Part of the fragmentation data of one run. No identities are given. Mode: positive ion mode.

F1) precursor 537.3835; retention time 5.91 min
107.9688	408
128.9868	433
144.9635	558
178.9033	449
210.0231	441
227.1822	433
234.9944	683
302.1543	441
307.1499	491
335.9013	466
369.2147	808
385.1733	999
442.6557	466
506.5150	441

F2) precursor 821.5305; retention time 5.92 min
156.0662	66
261.9472	58
305.2239	64
307.1534	60
307.1848	57
320.8798	61
490.1205	54
516.4766	54
524.1083	57
537.3933	999
538.3997	328
539.3942	146
540.3983	80
594.3998	61

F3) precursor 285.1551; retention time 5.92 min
95.0469	414
112.9196	383
121.0845	510
139.1131	553
142.0820	521
147.1175	521
151.8775	584
173.0323	999
173.0865	531
179.1803	425
185.0963	404
185.1187	957
197.1177	446
283.1839	393

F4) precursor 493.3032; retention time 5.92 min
125.1079	898
142.0464	745
142.0654	829
184.0972	711
206.1185	762
207.0626	745
220.9377	694
243.1120	745
263.1211	795
268.8047	999
311.0551	829
367.0591	745
374.2362	728
469.7413	779

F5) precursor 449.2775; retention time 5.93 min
53.9869	290
128.0391	290
203.1176	187
231.9772	192
245.0649	205
252.1288	219
256.1744	187
367.1240	223
370.1736	245
387.2344	201
403.1436	187
417.2033	227
447.2783	187
449.2837	999

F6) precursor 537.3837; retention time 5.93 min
142.0204	545
144.9601	556
147.1201	568
168.0852	624
195.9097	624
202.1206	647
234.9920	953
265.9961	556
310.8413	670
373.2131	613
385.1688	999
386.1760	863
458.9935	556
522.1240	556

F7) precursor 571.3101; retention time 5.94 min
98.0628	555
125.0991	466
126.0951	999
127.0950	511
128.0955	500
243.1712	666
280.1178	555
350.0741	466
382.3012	477
383.1098	522
383.2657	500
411.8546	533
423.1359	466
554.3516	511

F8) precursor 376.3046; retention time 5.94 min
102.0903	999
104.1015	384
111.1039	376
123.1190	348
143.0993	442
177.1481	348
189.0617	384
212.9496	413
295.1960	304
296.2022	304
302.2008	405
311.2903	767
350.2119	355
368.3420	485

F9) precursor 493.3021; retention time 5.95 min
127.0367	587
131.8897	999
158.0919	698
182.0802	825
195.0109	634
199.1238	888
294.2392	571
322.1721	650
324.1794	603
361.0101	714
382.1054	698
421.8471	634
461.0597	555
489.8037	634

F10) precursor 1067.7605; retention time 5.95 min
81.9652	175
144.0724	160
313.1803	354
315.1761	160
344.8799	157
421.6632	157
480.5708	197
537.3884	284
538.4048	321
553.3835	999
554.3949	281
555.3779	248
568.3476	160
800.8992	186

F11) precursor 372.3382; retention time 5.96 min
77.0880	144
87.0865	160
91.0574	144
100.1109	249
101.1196	147
142.1577	999
147.1213	163
147.8379	172
157.0075	144
203.1785	163
203.7650	156
225.1439	160
310.2203	140
326.1352	140

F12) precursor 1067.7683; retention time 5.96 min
175.1061	177
177.9118	147
216.9590	223
216.9883	141
313.1812	478
335.9525	144
369.2016	138
407.2625	187
537.3929	239
538.4045	167
551.4635	134
553.3866	999
554.3893	252
555.3743	210

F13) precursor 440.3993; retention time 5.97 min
102.0922	81
123.1136	149
126.9200	70
167.1471	69
283.2635	814
284.2675	273
300.2892	175
300.6961	72
301.2921	153
340.3198	999
341.3220	449
367.3339	69
384.3446	69
396.8939	67

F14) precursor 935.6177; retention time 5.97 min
146.9849	115
191.7861	77
203.0369	107
221.0509	122
294.0888	81
321.1468	182
322.1557	112
364.8661	77
419.1848	280
420.1810	101
421.2322	999
422.2354	341
537.3975	135
610.2460	74

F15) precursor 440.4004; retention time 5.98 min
102.0905	145
118.0008	32
123.1177	51
129.1155	47
146.1533	33
184.1666	44
222.8796	34
283.2621	779
284.2664	185
300.2880	179
337.3435	34
340.3189	999
341.3206	245
384.3463	38

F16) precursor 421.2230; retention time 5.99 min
134.9749	258
146.9829	999
172.0928	276
178.9431	293
187.1069	316
216.1298	356
221.0542	431
236.0325	310
273.0996	304
288.2233	264
321.1435	281
322.1561	287
419.2423	459
421.2266	287

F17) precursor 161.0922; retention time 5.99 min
70.0577	273
103.0530	268
105.0686	214
115.0542	507
117.0652	229
118.0787	234
119.9068	239
121.0677	253
127.0522	385
127.0679	239
128.0626	229
131.0492	999
145.0645	429
146.0727	931

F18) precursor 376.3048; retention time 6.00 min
102.0917	303
102.1106	333
103.0904	356
123.1137	477
128.1091	318
142.0842	386
166.1500	416
203.1061	325
233.9517	363
302.1966	477
303.1928	386
311.2918	999
326.3481	454
368.3513	961

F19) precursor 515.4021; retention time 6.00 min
104.0506	134
105.0006	185
115.0212	424
119.0649	141
133.0397	121
143.0152	999
145.0102	244
159.0366	167
161.0177	128
175.0244	121
178.1108	121
234.8751	121
329.2082	203
385.1847	126

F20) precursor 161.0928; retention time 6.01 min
114.0986	422
115.0487	398
117.0701	991
118.0420	366
121.0642	666
127.0545	455
128.0588	544
131.0471	999
133.0625	447
133.1010	414
141.0683	430
145.0629	763
146.0702	593
148.1065	382

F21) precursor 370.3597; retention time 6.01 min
50.9039	60
100.1113	284
100.1391	57
113.9690	59
116.1059	58
129.8494	54
142.1595	999
143.1633	57
163.0424	50
191.1828	50
202.1779	155
251.0994	60
259.0879	60
315.1262	51

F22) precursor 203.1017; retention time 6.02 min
116.0651	443
120.0878	577
122.0664	546
127.0552	752
128.0667	556
131.0497	937
133.1024	773
134.9449	453
141.0707	515
144.0579	422
145.0611	999
146.0768	855
161.0934	876
185.0923	577

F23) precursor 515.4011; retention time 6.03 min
105.0016	240
115.0212	347
122.0974	141
126.9559	88
133.0302	374
143.0156	999
144.0187	175
145.0101	114
161.0232	85
161.0972	85
177.0607	116
347.2681	85
497.3253	97
511.9456	109

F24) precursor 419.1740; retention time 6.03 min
112.9726	981
114.9764	926
133.0833	745
190.7733	981
209.0063	745
210.0954	763
226.1276	836
228.0983	763
247.1478	763
273.8538	690
297.0592	854
323.1946	672
375.1497	726
405.2007	999

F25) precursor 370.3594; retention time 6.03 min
87.9412	180
100.0756	153
100.1117	802
119.0846	187
123.1235	180
142.1585	999
172.1035	187
175.9527	184
180.1329	166
196.9111	170
203.1831	160
205.0457	153
264.9033	200
335.3656	177

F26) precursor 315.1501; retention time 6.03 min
104.0386	401
110.9760	323
112.9494	480
122.9667	529
144.9618	725
145.0105	421
157.0999	441
198.9750	353
216.9895	999
224.1476	362
234.9895	529
251.1250	382
272.0715	490
286.0652	333

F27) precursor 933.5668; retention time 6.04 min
220.9350	96
285.1158	98
307.0874	62
323.2161	67
327.2902	90
352.8951	67
391.1417	74
418.7867	62
419.1799	999
420.1887	329
421.1846	112
423.2075	114
537.3910	146
600.3499	62

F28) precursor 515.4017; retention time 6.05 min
89.0009	148
89.0291	109
90.0197	111
105.0004	251
107.0011	124
115.0209	609
118.1330	122
119.0159	164
133.0320	373
135.0145	124
143.0159	999
161.0249	120
169.0957	140
340.3127	111

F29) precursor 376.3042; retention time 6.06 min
102.0922	999
103.0987	373
123.1154	985
142.0916	359
165.1257	352
213.1472	267
283.0570	324
287.9672	295
300.9315	317
302.1650	295
311.2898	436
312.2997	471
356.2271	310
368.3612	310

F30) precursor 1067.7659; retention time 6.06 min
101.8495	183
259.1204	176
309.2993	183
313.1832	853
314.1834	307
394.0721	195
465.8503	195
515.4691	202
537.3955	198
538.3964	310
550.3709	232
553.3757	999
554.3897	618
566.0867	247

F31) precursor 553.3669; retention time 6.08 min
147.0766	483
156.0837	461
249.0413	571
256.9685	483
289.1707	461
296.9666	505
314.1874	999
339.3137	461
348.1403	461
351.1064	472
381.2693	560
436.9002	461
451.7560	516
550.6368	483

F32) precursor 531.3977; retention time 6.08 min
105.0039	569
106.0028	473
111.9805	398
130.9975	462
133.0351	440
144.9721	473
159.1246	580
162.9826	559
216.9913	430
220.9823	430
320.9121	473
357.9005	408
385.1705	999
446.2269	483

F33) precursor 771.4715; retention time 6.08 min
110.9802	597
199.0908	583
230.1077	597
246.1006	819
254.0954	597
273.0671	708
347.2644	680
364.1291	680
388.0616	583
427.4374	735
537.3806	999
538.3929	611
538.4040	708
642.5939	652

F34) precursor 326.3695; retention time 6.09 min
110.9194	607
114.0775	567
114.9828	648
126.9511	648
152.0592	540
170.9773	540
184.1865	648
186.2227	999
187.2161	554
214.9496	648
216.9812	796
243.1650	526
244.9872	634
324.2151	810

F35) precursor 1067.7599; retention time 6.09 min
264.1910	127
313.1826	384
314.1831	220
315.1866	135
326.6783	155
357.1516	133
457.1319	130
537.3885	243
551.4047	189
553.3841	999
554.3847	658
555.3804	215
556.3893	164
615.0249	138

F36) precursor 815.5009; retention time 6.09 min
140.0797	72
181.0985	91
184.1703	86
231.0810	84
380.8730	79
474.7677	88
482.8641	77
529.6963	75
534.3791	79
535.8755	82
537.3917	638
595.3420	81
729.3894	74
815.5058	999

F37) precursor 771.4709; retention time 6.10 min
112.0499	452
144.0174	452
172.0668	546
182.9890	518
199.0928	546
214.0138	481
229.1003	462
262.1051	471
426.0762	490
435.0049	481
540.3954	546
685.3736	999
686.3521	603
769.8369	660

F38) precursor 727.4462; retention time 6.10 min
140.0725	55
155.0682	123
216.1242	58
220.9851	55
371.1585	58
391.1808	57
413.2531	54
464.2617	58
490.8259	75
538.3971	63
559.1885	57
641.3353	107
725.9316	61
727.4542	999

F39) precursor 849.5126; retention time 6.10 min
331.1035	29
333.2320	27
335.1224	194
336.0818	36
336.1301	70
336.2444	27
339.2182	28
345.1902	30
437.4660	30
537.3929	999
537.5039	33
538.3990	371
539.3983	87
807.9948	51

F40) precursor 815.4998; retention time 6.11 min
45.0206	80
133.0832	79
183.1075	84
200.9281	82
271.1538	80
301.1364	112
383.8345	87
456.5318	96
537.3936	999
538.4024	413
539.3942	108
541.3906	82
667.7753	86
815.5058	436

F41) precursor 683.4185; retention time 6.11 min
127.0433	616
149.0893	602
173.0770	684
199.8011	725
260.1143	588
272.7974	643
318.1013	780
320.1707	766
347.1529	616
435.2084	807
537.3817	999
597.3361	931
616.3334	630
626.0165	657

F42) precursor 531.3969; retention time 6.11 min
91.0593	460
105.0019	739
137.0596	460
138.0751	529
143.0134	999
144.0151	829
145.0139	460
158.9767	519
217.0059	859
218.8982	450
234.9867	809
238.9560	519
301.1277	539
455.2186	490

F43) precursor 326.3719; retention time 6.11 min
120.9247	545
131.1113	688
133.9779	713
144.9385	532
160.9450	869
162.9358	584
165.0079	636
168.9507	661
173.9439	571
180.9497	765
184.1324	493
184.9435	713
186.2207	999
214.9379	648

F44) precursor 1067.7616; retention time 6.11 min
158.9589	137
263.2108	128
290.0885	126
313.1761	595
335.1140	120
393.7596	128
506.8466	114
537.3927	232
538.3826	176
542.8922	123
551.4055	257
553.3815	999
554.3991	488
555.3867	148

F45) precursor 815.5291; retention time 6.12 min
301.1372	32
537.3936	999
538.3957	372
539.3946	130

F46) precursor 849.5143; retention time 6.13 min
121.1020	125
143.0111	117
319.9249	130
331.1975	127
334.9462	133
335.1224	171
336.1191	184
370.8095	133
440.8443	125
537.3889	999
538.3975	655
594.8948	148
782.5573	120
807.9867	199

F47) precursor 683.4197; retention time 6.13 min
155.0714	635
169.0826	999
200.1030	760
224.9497	645
295.7294	708
327.0055	645
331.1750	666
347.1676	635
394.9729	583
397.1039	676
423.7948	645
537.3854	812
597.3162	864
598.3323	697

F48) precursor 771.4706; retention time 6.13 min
149.0236	87
224.1861	105
243.1213	90
248.0777	101
257.0863	92
283.1035	119
311.0024	103
352.8836	103
419.2100	96
449.1745	90
454.9637	99
480.2169	141
769.4942	101
771.4799	999

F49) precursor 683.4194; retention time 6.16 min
172.0642	279
208.0031	245
255.0862	245
259.1088	318
301.1598	207
347.1789	207
348.1809	211
405.1854	214
419.2178	310
435.2125	276
576.7100	211
584.4409	203
597.3190	999
598.3174	249

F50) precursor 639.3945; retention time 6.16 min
162.9637	276
199.1009	359
200.0966	427
227.1252	369
243.1197	338
261.0443	364
271.1568	531
273.1177	510
279.0599	432
301.1395	510
361.1910	598
362.1965	380
387.1914	344
553.3077	999

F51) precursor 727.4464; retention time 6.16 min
186.0875	825
201.1651	714
204.1317	777
214.9057	682
219.1780	697
298.9763	666
316.1767	999
387.1562	666
393.3016	761
428.8539	919
448.3567	682
449.2084	682
605.2410	745
641.3246	840

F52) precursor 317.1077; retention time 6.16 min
104.0020	461
119.0888	442
126.9524	999
144.9623	432
155.0063	442
160.9958	739
162.9746	768
177.0420	461
180.9835	471
198.9760	797
216.9978	528
217.9804	432
235.0553	500
244.1715	500

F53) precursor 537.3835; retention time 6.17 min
144.9600	999
198.9973	297
234.1742	327
234.9953	494
254.0160	416
283.2572	321
284.1695	333
301.1345	339
314.1837	327
319.9357	303
338.2327	297
369.2109	868
385.1787	333
403.1831	309

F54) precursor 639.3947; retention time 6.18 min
140.0796	206
170.0909	272
171.0602	342
184.1026	253
199.0927	579
234.9983	245
279.0543	225
287.1486	222
347.1718	327
356.0914	206
513.2573	272
553.3019	999
554.2864	280
637.7489	237

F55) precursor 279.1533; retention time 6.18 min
108.0412	22
109.0324	27
110.9780	22
111.0388	23
113.0307	23
121.0277	124
141.8591	21
144.9648	31
149.0235	999
150.0259	121
151.0269	33
209.1068	20

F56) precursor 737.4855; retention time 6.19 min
178.1003	731
188.9165	612
216.9824	776
238.0000	641
247.0568	731
349.1174	656
386.1659	761
399.1771	731
404.1900	596
449.9638	641
514.2671	641
537.3828	999
713.6976	776
735.5374	612

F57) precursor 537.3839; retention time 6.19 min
160.9601	397
162.9725	553
168.9816	595
180.9912	517
213.0365	411
216.9842	560
234.9921	999
259.2194	460
271.1069	454
385.1697	454
386.1600	432
416.0211	418
430.7188	404
535.2670	454

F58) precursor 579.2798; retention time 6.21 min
95.0372	293
119.0801	277
240.9547	999
243.1741	226
260.9945	299
299.9303	271
301.1387	536
302.1445	260
323.2193	260
333.0947	220
359.2571	226
369.1938	237
409.1466	322
547.3159	248

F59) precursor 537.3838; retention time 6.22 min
65.0558	251
68.9808	246
144.9632	388
154.1228	237
216.9835	857
234.9972	999
236.9954	310
299.9027	242
371.2159	269
385.1758	397
386.1819	315
432.4225	237
436.8832	237
502.8574	255

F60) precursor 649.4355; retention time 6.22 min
135.0051	403
183.9298	355
337.1135	371
344.7835	459
385.1825	443
409.4705	387
409.8774	355
481.2623	516
487.4451	403
501.7511	346
537.3775	999
537.4017	540
587.7559	330
616.9461	363

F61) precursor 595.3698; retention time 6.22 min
126.0671	436
142.0583	563
155.0632	436
200.0938	445
246.1192	428
248.3035	521
304.1504	512
385.1693	999
509.2916	672
537.3794	521
550.2395	428
551.9262	428
563.8766	478
572.3637	529

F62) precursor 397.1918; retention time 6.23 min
92.0515	453
104.0608	378
105.0703	378
107.0865	999
118.0766	470
119.0879	638
120.0900	445
133.0643	554
139.0192	403
248.0746	395
252.0150	344
272.1205	386
337.1720	344
380.1156	411

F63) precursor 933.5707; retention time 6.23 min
147.1006	57
214.1856	55
368.8766	63
419.1817	236
420.1945	85
421.2011	51
521.3461	52
524.6781	58
537.3922	999
538.3975	483
539.3967	76
539.4426	53
540.3897	53
608.3347	49

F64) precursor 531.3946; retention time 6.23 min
105.0017	537
105.8982	299
131.0726	313
133.0846	727
143.0145	639
161.0232	299
165.7937	306
214.8970	333
216.9856	679
218.1567	306
234.9971	999
314.1555	326
385.1730	442
403.1750	482

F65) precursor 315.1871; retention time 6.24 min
107.0525	436
119.0823	325
140.0160	341
144.9774	420
146.9934	436
155.1004	420
200.8631	317
214.1215	341
216.0481	325
216.9842	999
231.0445	373
234.9942	357
237.0858	373
258.9535	523

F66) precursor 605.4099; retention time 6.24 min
158.0967	380
162.9383	533
201.1622	326
248.9908	293
257.1949	320
315.1920	632
316.1991	473
365.7371	306
403.1796	293
537.3952	999
539.4064	313
580.7031	306
603.2056	286
603.9097	360

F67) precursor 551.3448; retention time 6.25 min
127.0366	77
156.0700	117
199.0927	92
252.1636	65
261.1859	63
287.1466	86
297.2751	72
313.1771	91
315.1875	72
403.2115	73
465.2307	84
465.2383	73
545.9478	63
551.3521	999

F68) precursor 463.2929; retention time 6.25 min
94.0695	850
123.1145	900
201.1114	783
203.8871	766
215.0866	933
216.9735	783
266.1939	966
276.1475	900
311.1534	999
322.2075	832
330.2311	799
348.0768	866
408.8947	949
414.2976	883

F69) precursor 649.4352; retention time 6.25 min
133.0993	326
139.0520	276
161.0813	254
284.2030	254
289.1637	248
332.6952	309
368.8765	243
385.1706	315
386.1815	458
478.2475	315
481.2687	260
537.3805	386
620.2529	260
649.4395	999

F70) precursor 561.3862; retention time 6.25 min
139.0403	32
171.0657	30
246.0942	32
284.1762	32
301.1379	31
312.1689	35
323.7133	35
342.7354	32
363.6921	35
393.2138	45
398.1041	33
419.1367	30
452.9960	40
561.3939	999

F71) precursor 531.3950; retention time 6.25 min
123.1167	495
143.0156	999
159.0090	504
162.0275	534
198.9674	757
251.0428	485
253.0013	534
301.1448	572
326.0560	572
385.1708	960
395.0058	495
403.1827	727
486.2593	504
487.3440	543

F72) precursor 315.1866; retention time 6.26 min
100.9934	340
110.9763	305
126.9519	708
144.9597	999
154.0215	298
182.9431	305
184.0998	539
216.9789	595
220.1868	305
221.1210	305
234.9863	418
246.0753	347
287.1566	347
313.2188	354

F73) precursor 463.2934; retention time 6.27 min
109.1071	999
135.1137	738
156.0698	768
178.0098	768
199.1000	652
215.0807	695
254.2061	681
321.2112	681
321.3147	738
331.0054	710
350.2449	652
384.8409	724
385.2793	681
407.2460	652

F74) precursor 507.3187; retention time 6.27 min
44.9592	131
126.9557	125
133.0602	129
163.0246	125
189.0993	174
200.1077	120
203.1214	127
221.0737	156
243.1192	159
285.1835	109
421.2173	202
440.1799	127
449.4274	113
507.3242	999

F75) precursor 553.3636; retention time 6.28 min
119.9504	121
121.0604	143
128.1066	138
216.0889	146
227.2001	143
233.1305	140
235.0032	138
303.1375	116
313.1797	116
314.1864	237
316.1835	121
504.8362	121
535.3082	127
551.3500	999

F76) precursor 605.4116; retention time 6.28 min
160.9322	278
165.0870	313
221.0127	325
238.9896	290
285.1936	272
329.2262	278
347.1600	248
383.3781	266
429.3277	278
458.0338	284
537.3837	999
538.3954	443
546.2731	284
603.8458	260

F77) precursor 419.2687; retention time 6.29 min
97.9720	127
136.0871	141
155.0722	166
161.9184	150
167.9379	121
169.1653	127
218.1389	119
220.1690	121
265.1523	135
275.1031	119
283.2004	121
303.9454	135
371.2425	141
419.2738	999

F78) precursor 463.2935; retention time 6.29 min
107.0277	821
142.0582	785
155.0656	785
173.1192	821
187.1015	999
201.0097	838
223.0550	946
244.0718	874
254.9969	785
267.0908	928
295.1476	785
301.8739	981
354.3918	946
444.3992	910

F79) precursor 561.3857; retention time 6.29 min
113.0592	792
133.0670	637
175.0296	827
181.0849	551
206.1469	999
233.1852	655
256.1838	551
278.8861	689
294.8434	672
297.0244	706
305.9230	517
318.9323	568
332.1362	620
559.3057	844

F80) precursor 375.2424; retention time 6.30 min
102.0938	999
128.8759	402
144.9647	350
164.0733	330
190.9187	412
209.0808	360
216.9939	422
230.8628	340
239.0880	412
309.1762	381
311.7363	350
319.7610	350
334.1451	577
368.3521	484

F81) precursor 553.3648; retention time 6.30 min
99.0348	168
119.9591	164
123.1144	186
160.9398	209
171.0551	164
172.0876	183
210.9210	171
247.9303	164
313.1804	328
366.8530	168
404.1626	168
465.2337	168
551.3531	999
553.3600	320

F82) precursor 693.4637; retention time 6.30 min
197.0701	149
200.1077	160
216.9851	153
320.0173	178
328.1256	185
331.2263	252
332.1325	156
369.1974	156
385.1533	153
403.1873	156
405.1583	174
634.3400	160
689.7711	164
693.4734	999

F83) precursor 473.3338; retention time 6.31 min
183.1664	675
197.0363	716
214.1183	689
220.2043	621
249.9902	581
250.9572	594
253.9552	648
272.0971	635
305.1504	999
319.3800	608
355.9218	581
385.1764	594
427.2553	662
457.2031	554

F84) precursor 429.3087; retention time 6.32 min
161.0710	87
167.1494	84
191.9292	75
200.9672	74
202.1062	77
207.8632	82
273.2047	77
311.3004	96
349.1986	82
368.3486	86
384.1458	103
409.7236	91
412.3667	121
429.3148	999

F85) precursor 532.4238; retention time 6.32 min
104.9991	628
143.0151	999
145.0077	403
198.9706	395
216.9866	951
235.0025	838
235.9948	628
382.0188	435
385.1678	902
395.4669	443
412.9287	411
487.3036	427
498.2699	500
530.3090	419

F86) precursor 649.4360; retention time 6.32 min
126.9556	383
133.0899	420
142.0912	401
210.9873	457
216.9796	411
233.1637	457
303.3070	355
325.0176	383
387.1751	364
537.3924	999
538.4000	541
547.3291	364
572.1675	457
639.3472	607

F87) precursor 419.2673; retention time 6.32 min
154.0312	257
174.1195	236
178.0203	310
188.1264	290
191.1358	270
245.1455	317
245.2328	290
263.0399	310
296.1672	230
322.2498	257
331.0304	236
339.2139	297
341.3140	364
419.2679	999

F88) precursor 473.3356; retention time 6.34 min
114.9505	328
128.9481	300
173.1333	314
216.9790	280
226.1510	384
260.0046	321
267.8228	307
332.9633	280
337.2225	293
341.1190	314
371.3648	300
379.1880	314
443.7737	349
473.3351	999

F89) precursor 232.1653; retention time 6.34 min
119.0888	171
151.8576	162
152.9609	167
160.0797	153
161.9157	203
172.0997	200
172.1265	153
174.1221	257
188.1018	221
200.1055	173
202.1242	275
216.1362	999
217.1445	577
218.1439	197

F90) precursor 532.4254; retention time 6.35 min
104.9999	309
143.0149	737
144.0188	489
145.0268	263
160.0671	247
161.0356	319
216.9848	639
234.9945	319
253.0014	299
328.3199	247
364.7057	252
385.1705	999
403.1777	355
433.3120	263

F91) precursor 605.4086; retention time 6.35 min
160.9573	411
173.0810	420
181.9696	420
188.0690	402
208.9712	458
214.9199	448
264.1903	411
268.1030	486
369.2162	420
458.9752	560
537.3860	999
538.3955	588
562.4302	430
600.3482	420

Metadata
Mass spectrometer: maXis
Study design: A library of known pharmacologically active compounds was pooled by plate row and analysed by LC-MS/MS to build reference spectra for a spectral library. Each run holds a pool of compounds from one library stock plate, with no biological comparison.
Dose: 10 µM
Extract: methanol
Run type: standard
Title: NIH Pharmacologically Active Library
